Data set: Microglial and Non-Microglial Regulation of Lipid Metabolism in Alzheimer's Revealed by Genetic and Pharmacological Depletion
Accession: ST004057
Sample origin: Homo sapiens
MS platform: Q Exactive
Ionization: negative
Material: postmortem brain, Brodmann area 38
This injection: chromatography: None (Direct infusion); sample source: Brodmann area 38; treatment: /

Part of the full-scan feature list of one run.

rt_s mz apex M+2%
222 734.465 1.5e5 -
222 728.506 1.4e5 -
222 606.875 1.3e5 -
222 790.495 1.1e5 -
222 678.459 1.1e5 -
222 811.560 1.1e5 -
222 753.988 1.0e5 -
222 786.558 1.0e5 -
222 773.486 9.8e4 -
222 902.533 9.3e4 -
222 618.875 9.1e4 -
222 698.464 8.6e4 -
222 983.838 8.4e4 -
223 740.506 1.4e5 -
223 893.614 8.3e4 -
228 790.530 2.9e6 -
228 750.537 1.7e6 10
228 774.537 1.6e6 -
228 778.568 8.8e5 -
228 833.512 7.3e5 -
228 762.500 5.9e5 -
228 776.554 4.7e5 -
228 795.566 3.9e5 -
228 764.517 3.9e5 -
228 753.488 3.6e5 -
228 746.482 2.8e5 -
228 748.494 2.6e5 -
228 675.442 2.5e5 -
228 772.521 2.5e5 -
228 744.548 2.4e5 -
228 726.537 2.4e5 -
228 742.532 2.1e5 -
228 716.517 2.0e5 -
228 768.539 1.9e5 -
228 789.522 1.1e5 -
228 731.498 8.5e4 -
228 854.511 8.3e4 -
228 834.557 2.2e5 -
228 618.372 1.5e5 -
228 678.458 9.5e4 -
228 783.532 9.3e4 -
228 620.351 8.0e4 -
229 700.521 1.5e5 -
229 754.491 1.4e5 -
229 717.520 9.9e4 -
229 723.510 8.3e4 -
230 771.387 9.7e4 -
232 617.366 1.0e5 -
232 841.570 8.6e4 -
233 792.547 2.4e5 -
233 565.534 2.9e5 -
233 822.556 1.6e5 -
233 834.488 9.6e4 -
234 782.491 1.4e5 -
234 866.584 1.3e5 -
234 607.467 1.2e5 -
234 900.516 1.1e5 -
234 752.506 9.1e4 -
234 580.358 8.0e4 -
234 838.585 7.9e4 -
